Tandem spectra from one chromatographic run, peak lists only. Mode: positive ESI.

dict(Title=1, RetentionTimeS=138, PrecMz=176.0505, mz_array=[103.0275, 130.0405, 131.0449, 144.0571, 145.0610, 161.0259], intensity_array=[15, 100, 8, 5, 12, 3])

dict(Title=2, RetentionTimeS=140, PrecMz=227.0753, mz_array=[79.0237, 91.0255, 93.0409, 95.0579, 105.0419, 107.0221, 107.0587, 109.0746, 115.0278, 117.0443, 119.0589, 121.0388, 127.0146, 135.0567, 136.0601, 153.0684, 163.0537, 167.0479, 181.0662, 182.0674, 191.0513, 209.0645], intensity_array=[9, 13, 18, 6, 14, 7, 43, 8, 10, 40, 8, 8, 17, 100, 9, 6, 26, 7, 17, 7, 12, 6])

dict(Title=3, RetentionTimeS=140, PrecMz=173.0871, mz_array=[103.0276, 117.0426, 128.0249, 130.0408, 143.0501, 144.0576, 145.0602], intensity_array=[4, 4, 3, 12, 12, 100, 8])

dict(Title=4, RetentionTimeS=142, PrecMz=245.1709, mz_array=[69.0373, 86.0671, 91.0250, 93.0407, 105.0426, 107.0588, 117.0438, 127.0152, 129.0458, 132.0768, 135.0564, 136.0615, 144.0568, 151.0535, 153.0690, 163.0542, 165.0678, 181.0673, 191.0519, 209.0628, 210.0668, 227.0759], intensity_array=[9, 100, 6, 5, 18, 16, 24, 8, 5, 5, 73, 10, 15, 7, 5, 26, 5, 14, 19, 34, 7, 6])

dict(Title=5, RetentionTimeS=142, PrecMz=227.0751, mz_array=[79.0233, 91.0257, 93.0411, 105.0421, 107.0588, 109.0735, 115.0269, 117.0443, 119.0607, 121.0396, 127.0139, 130.0417, 133.0403, 135.0564, 136.0602, 151.0532, 163.0541, 167.0477, 181.0646, 182.0639, 191.0510, 209.0644], intensity_array=[6, 15, 10, 21, 41, 9, 8, 50, 5, 7, 12, 9, 8, 100, 7, 5, 22, 6, 13, 10, 10, 8])

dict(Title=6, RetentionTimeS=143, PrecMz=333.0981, mz_array=[118.0393, 130.0405, 154.0427, 168.0599, 169.0640, 170.0393, 170.0757, 172.0551, 180.0609, 186.0721, 196.0571, 197.0608, 198.0723, 199.0687, 200.0524, 214.0691, 215.0724, 216.0845, 217.0802, 224.0546, 242.0655, 260.0775], intensity_array=[9, 16, 10, 94, 14, 14, 70, 25, 12, 59, 100, 12, 11, 27, 33, 81, 10, 12, 68, 14, 17, 42])

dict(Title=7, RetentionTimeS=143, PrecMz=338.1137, mz_array=[84.9990, 130.0406, 131.0438, 144.0580, 170.1329, 172.0551, 176.0504, 177.0539, 188.0512, 218.0644], intensity_array=[4, 100, 9, 14, 3, 24, 32, 3, 6, 6])

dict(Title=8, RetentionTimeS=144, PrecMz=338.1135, mz_array=[84.9992, 130.0408, 131.0441, 144.0579, 172.0551, 176.0506, 188.0518, 218.0645], intensity_array=[4, 100, 10, 12, 24, 29, 6, 5])

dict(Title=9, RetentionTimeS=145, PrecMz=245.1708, mz_array=[79.0235, 86.0668, 91.0271, 93.0417, 105.0431, 107.0582, 109.0750, 115.0286, 117.0439, 135.0568, 136.0600, 144.0583, 151.0542, 153.0690, 163.0538, 164.0584, 181.0671, 191.0514, 192.0539, 209.0636, 210.0673, 227.0750], intensity_array=[4, 23, 4, 6, 7, 21, 8, 5, 38, 100, 13, 13, 8, 7, 27, 4, 18, 23, 4, 44, 9, 9])

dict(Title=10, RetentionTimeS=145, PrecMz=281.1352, mz_array=[84.0148, 84.9989, 91.0259, 105.0428, 119.0600, 120.0559, 131.0611, 135.0564, 136.0600, 145.0783, 173.0754, 264.1108], intensity_array=[7, 11, 4, 10, 3, 3, 4, 100, 8, 4, 3, 3])

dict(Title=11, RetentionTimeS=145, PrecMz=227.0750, mz_array=[79.0243, 91.0250, 93.0411, 105.0431, 107.0586, 109.0387, 109.0746, 115.0285, 117.0443, 118.0474, 119.0585, 133.0399, 135.0565, 136.0597, 153.0695, 163.0540, 181.0667, 191.0511, 209.0642], intensity_array=[6, 6, 7, 10, 39, 3, 9, 7, 52, 4, 3, 4, 100, 6, 4, 16, 9, 8, 7])

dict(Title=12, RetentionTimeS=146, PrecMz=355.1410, mz_array=[84.9990, 130.0407, 131.0439, 144.0577, 172.0553, 176.0505, 177.0531, 188.0510, 218.0641], intensity_array=[4, 100, 10, 5, 20, 72, 6, 5, 14])

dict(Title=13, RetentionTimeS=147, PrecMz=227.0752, mz_array=[79.0238, 91.0257, 93.0412, 105.0430, 107.0587, 109.0737, 115.0282, 117.0440, 118.0480, 119.0596, 135.0565, 136.0603, 153.0683, 163.0543, 181.0657, 191.0505, 209.0625], intensity_array=[9, 7, 7, 10, 41, 8, 6, 50, 5, 3, 100, 7, 4, 13, 8, 8, 7])

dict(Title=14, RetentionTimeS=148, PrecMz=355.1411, mz_array=[84.9988, 130.0407, 131.0442, 144.0575, 172.0553, 176.0505, 177.0538, 188.0511, 218.0644], intensity_array=[4, 100, 9, 5, 20, 69, 7, 5, 12])

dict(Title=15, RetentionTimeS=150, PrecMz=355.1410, mz_array=[84.9984, 130.0407, 131.0440, 144.0580, 172.0553, 176.0504, 177.0537, 188.0513, 218.0643, 274.0941], intensity_array=[3, 100, 10, 5, 21, 70, 6, 5, 13, 3])

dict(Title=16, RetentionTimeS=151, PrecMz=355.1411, mz_array=[84.9990, 130.0407, 131.0440, 144.0574, 172.0553, 176.0507, 177.0537, 188.0514, 218.0639], intensity_array=[4, 100, 10, 6, 21, 65, 6, 4, 11])

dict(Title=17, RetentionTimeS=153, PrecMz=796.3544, mz_array=[290.1373, 472.2379, 516.2660, 532.2630, 533.2657, 534.2689, 664.3077, 665.3116, 796.3538], intensity_array=[2, 2, 2, 46, 15, 3, 9, 4, 100])

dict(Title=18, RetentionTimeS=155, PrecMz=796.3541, mz_array=[144.0576, 290.1375, 472.2404, 516.2679, 517.2714, 532.2640, 533.2662, 534.2712, 664.3087, 665.3111, 794.3334, 796.3539], intensity_array=[2, 3, 3, 9, 2, 46, 15, 3, 9, 3, 2, 100])

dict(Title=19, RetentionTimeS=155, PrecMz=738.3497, mz_array=[414.2329, 474.2564, 475.2591, 476.2620, 516.2695, 606.3021, 607.3058, 738.3469], intensity_array=[3, 43, 13, 2, 2, 9, 3, 100])

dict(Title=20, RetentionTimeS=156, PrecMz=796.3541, mz_array=[472.2425, 516.2686, 517.2721, 532.2637, 533.2659, 534.2688, 664.3107, 665.3110, 794.3477, 796.3541], intensity_array=[3, 8, 3, 45, 13, 2, 9, 4, 1, 100])

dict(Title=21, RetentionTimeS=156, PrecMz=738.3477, mz_array=[86.0666, 110.0453, 187.0895, 197.1108, 201.1038, 213.1057, 215.1229, 265.0952, 305.0876, 331.1543, 377.1389, 452.2116, 453.2085, 455.1848, 456.2346, 474.2567, 475.2586, 516.2685, 517.2695, 606.3035, 607.3026, 738.3470], intensity_array=[5, 4, 4, 4, 4, 5, 4, 3, 3, 4, 7, 4, 3, 4, 4, 44, 14, 25, 8, 10, 4, 100])

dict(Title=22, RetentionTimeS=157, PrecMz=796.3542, mz_array=[472.2391, 516.2676, 532.2636, 533.2675, 534.2713, 664.3085, 665.3127, 796.3535], intensity_array=[2, 5, 47, 14, 3, 8, 3, 100])

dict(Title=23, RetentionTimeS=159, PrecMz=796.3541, mz_array=[456.2440, 472.2372, 516.2672, 517.2729, 518.2742, 532.2637, 533.2665, 534.2690, 648.3122, 664.3080, 665.3111, 794.3695, 796.3536], intensity_array=[2, 2, 31, 10, 2, 54, 17, 3, 3, 8, 4, 2, 100])

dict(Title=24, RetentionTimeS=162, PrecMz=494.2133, mz_array=[109.0747, 115.9907, 129.0415, 130.0266, 133.0771, 142.0094, 143.9882, 151.0891, 152.0926, 162.0004, 163.0043, 169.1016, 170.1042, 179.0287, 211.1279, 227.0935, 244.1216, 245.1055, 348.1387, 365.1655, 419.1783, 420.1803], intensity_array=[7, 18, 4, 4, 19, 5, 22, 30, 5, 100, 9, 34, 5, 4, 5, 16, 6, 30, 17, 10, 16, 5])

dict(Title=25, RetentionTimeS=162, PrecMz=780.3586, mz_array=[162.0007, 365.1665, 456.2434, 494.2123, 495.2175, 516.2676, 517.2711, 518.2750, 648.3123, 649.3173, 720.3369, 780.3581], intensity_array=[1, 1, 3, 1, 1, 36, 12, 3, 6, 3, 1, 100])

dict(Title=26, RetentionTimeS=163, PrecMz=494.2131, mz_array=[109.0747, 115.9905, 129.0414, 133.0774, 143.9885, 151.0896, 162.0005, 163.0027, 163.9981, 169.1017, 170.1050, 211.1267, 227.0940, 244.1211, 245.1058, 246.1090, 262.1336, 348.1383, 365.1656, 419.1771, 420.1822, 494.2108], intensity_array=[6, 17, 5, 17, 20, 28, 100, 6, 4, 31, 4, 7, 12, 5, 31, 5, 5, 16, 13, 18, 5, 4])

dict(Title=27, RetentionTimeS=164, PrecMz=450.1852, mz_array=[84.0145, 91.9878, 99.0277, 127.0253, 130.0255, 131.0241, 145.0377, 153.0440, 159.0626, 159.9846, 175.0588, 177.0127, 177.9970, 181.0413, 195.0253, 199.0535, 211.0529, 231.0273, 256.0781, 274.0899, 288.0526, 306.0647], intensity_array=[9, 5, 42, 11, 58, 8, 100, 21, 6, 5, 6, 66, 18, 19, 19, 40, 6, 9, 11, 10, 9, 7])

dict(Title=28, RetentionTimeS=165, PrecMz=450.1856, mz_array=[84.0147, 99.0275, 120.0560, 127.0264, 130.0254, 131.0247, 145.0376, 153.0443, 175.0591, 177.0128, 177.9976, 181.0413, 195.0239, 199.0532, 202.0681, 217.0897, 231.0273, 239.0732, 256.0778, 274.0906, 288.0534, 306.0641], intensity_array=[10, 40, 7, 14, 88, 14, 100, 26, 9, 92, 21, 17, 25, 49, 7, 10, 10, 19, 12, 9, 16, 10])

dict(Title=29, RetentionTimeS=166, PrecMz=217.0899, mz_array=[83.0191, 91.0254, 95.0579, 99.0164, 101.0312, 105.0424, 109.0741, 111.0175, 113.0330, 117.0430, 119.0603, 127.0505, 128.0359, 129.0452, 131.0613, 137.0729, 147.0587, 155.0481, 156.0520, 169.0558, 173.0612, 217.0909], intensity_array=[31, 23, 18, 9, 18, 10, 11, 71, 24, 6, 23, 18, 7, 6, 7, 12, 8, 100, 8, 22, 43, 8])

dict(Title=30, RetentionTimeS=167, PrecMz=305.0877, mz_array=[86.0685, 105.0424, 121.0395, 123.0194, 133.0412, 135.0578, 137.0351, 144.0575, 145.0770, 147.0213, 147.0559, 147.0951, 151.0168, 157.0766, 159.0970, 165.0353, 220.1171, 261.0951, 262.0981, 287.1263, 303.1068, 305.0876], intensity_array=[6, 12, 6, 9, 10, 8, 10, 26, 6, 9, 5, 6, 18, 5, 6, 6, 5, 100, 6, 5, 9, 35])

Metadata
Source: Cortinarius cacaocolor
Instrument: impact HD
Study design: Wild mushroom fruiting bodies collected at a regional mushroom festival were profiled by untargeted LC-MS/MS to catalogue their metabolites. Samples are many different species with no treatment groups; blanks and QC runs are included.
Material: mushroom fruiting body tissue
Extract: methanol
Setting: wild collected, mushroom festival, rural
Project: Mount Pisgah Mushrooms 2019 Samples
Tags: Mushrooms, Mount Pisgah
MassIVE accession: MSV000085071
